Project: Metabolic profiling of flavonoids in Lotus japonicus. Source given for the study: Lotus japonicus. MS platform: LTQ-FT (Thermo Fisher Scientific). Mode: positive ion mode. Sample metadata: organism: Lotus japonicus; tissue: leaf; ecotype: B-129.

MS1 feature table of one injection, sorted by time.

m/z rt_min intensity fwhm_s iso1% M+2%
1123.643 28.44 4.5e5 4 - -
1135.142 28.44 2.4e5 4 - -
1008.692 28.44 2.3e5 3 - -
1008.719 28.46 2.0e5 23 - -
1125.651 28.46 1.2e5 4 - -
1134.306 28.47 2.2e5 24 - -
943.282 28.47 1.7e5 8 42 12
1134.682 28.47 5.7e5 8 2 -
1008.607 28.48 1.9e5 28 - -
1008.496 28.48 1.4e5 30 - -
1008.385 28.48 1.3e5 20 17 -
1008.830 28.48 1.2e5 29 - -
1296.495 28.52 4.4e5 6 - -
1134.180 28.53 1.2e5 28 71 -
1297.068 28.54 2.0e5 3 - -
1296.351 28.55 4.0e5 3 - -
1134.808 28.57 3.1e5 24 - -
235.178 28.66 2.1e5 4 - -
856.287 28.68 3.5e5 7 40 12
263.052 28.69 2.4e5 4 - -
759.144 28.70 1.3e5 13 33 14
638.132 28.75 3.0e5 4 - -
609.272 28.75 1.5e5 3 - -
500.608 28.75 1.4e5 3 - -
779.176 28.77 2.2e5 3 - -
779.235 28.79 2.0e5 5 - -
1124.644 28.79 1.5e5 4 - -
1134.753 28.79 1.4e5 2 - -
845.234 28.79 6.4e5 9 38 9
757.200 28.79 4.8e5 7 36 -
433.113 28.80 2.9e5 6 12 -
1134.525 28.80 1.4e5 4 - -
1123.638 28.82 3.9e5 3 - -
380.078 28.82 2.7e5 3 - -
779.200 28.84 4.3e5 27 33 -
638.150 28.84 1.2e5 12 - -
795.174 28.84 1.2e5 29 - -
249.206 28.86 2.1e5 2 - -
609.265 28.88 2.2e5 3 - -
1123.635 28.91 3.5e5 6 66 -
779.183 28.96 2.2e5 3 - -
1124.645 28.97 2.0e5 3 30 -
595.166 28.99 2.2e5 9 30 7
433.113 29.01 2.3e5 9 - -
252.408 29.01 1.5e5 11 36 -
1154.800 29.01 1.4e5 12 69 -
757.218 29.02 6.5e6 12 36 9
378.606 29.02 3.4e5 12 58 -
252.405 29.02 1.5e5 11 35 -
378.610 29.04 6.7e5 12 29 -
776.192 29.04 2.3e5 15 - -
1154.298 29.07 1.4e5 12 - -
758.204 29.08 1.9e5 4 - -
776.694 29.08 1.6e5 16 15 -
1296.485 29.12 1.3e5 3 - -
378.035 29.20 1.4e5 19 - -
1123.638 29.23 3.6e5 3 - -
609.266 29.23 1.4e5 4 - -
886.260 29.26 1.6e5 8 45 13
908.243 29.27 1.9e5 9 42 13
743.203 29.29 2.2e5 8 36 11
1123.645 29.30 4.2e5 5 - -
1123.647 29.38 4.9e5 4 - -
803.440 29.43 1.1e5 7 40 13
1123.633 29.44 4.0e5 3 - -
211.170 29.45 1.5e5 3 - -
1123.776 29.53 3.7e5 3 - -
886.261 29.57 8.4e5 8 41 13
908.243 29.58 4.4e5 10 46 13
1082.941 29.62 1.7e5 12 16 -
1123.727 29.62 3.1e5 3 - -
908.202 29.62 2.4e5 4 - -
928.522 29.62 1.9e5 8 - -
1082.774 29.65 1.6e5 10 88 -
1083.108 29.65 1.4e5 9 - -
928.236 29.65 1.3e5 11 20 -
1083.067 29.69 3.1e5 4 - -
928.379 29.69 1.4e5 10 - -
378.038 29.70 2.3e5 3 - -
1099.944 29.70 1.2e5 3 - -
1139.651 29.71 1.5e5 116 63 -
609.267 29.72 1.6e5 4 - -
1123.640 29.73 3.2e5 5 - -
1083.443 29.73 1.5e5 10 - -
271.190 29.78 1.7e5 4 - -
609.261 29.86 1.1e5 3 - -
1123.644 29.89 4.4e5 5 - -
829.239 29.96 2.8e5 9 37 11
1123.638 29.97 3.6e5 3 - -
378.118 30.08 1.7e5 3 - -
870.302 30.08 3.8e5 8 41 13
1123.639 30.09 4.5e5 3 - -
235.180 30.14 1.3e5 3 - -
1123.628 30.16 3.3e5 6 - -
1123.645 30.27 3.3e5 4 - -
557.197 30.32 1.2e5 12 30 -
1123.644 30.38 3.5e5 3 - -
843.255 30.38 1.2e5 8 40 15
1123.638 30.42 3.3e5 3 - -
609.273 30.42 1.6e5 3 - -
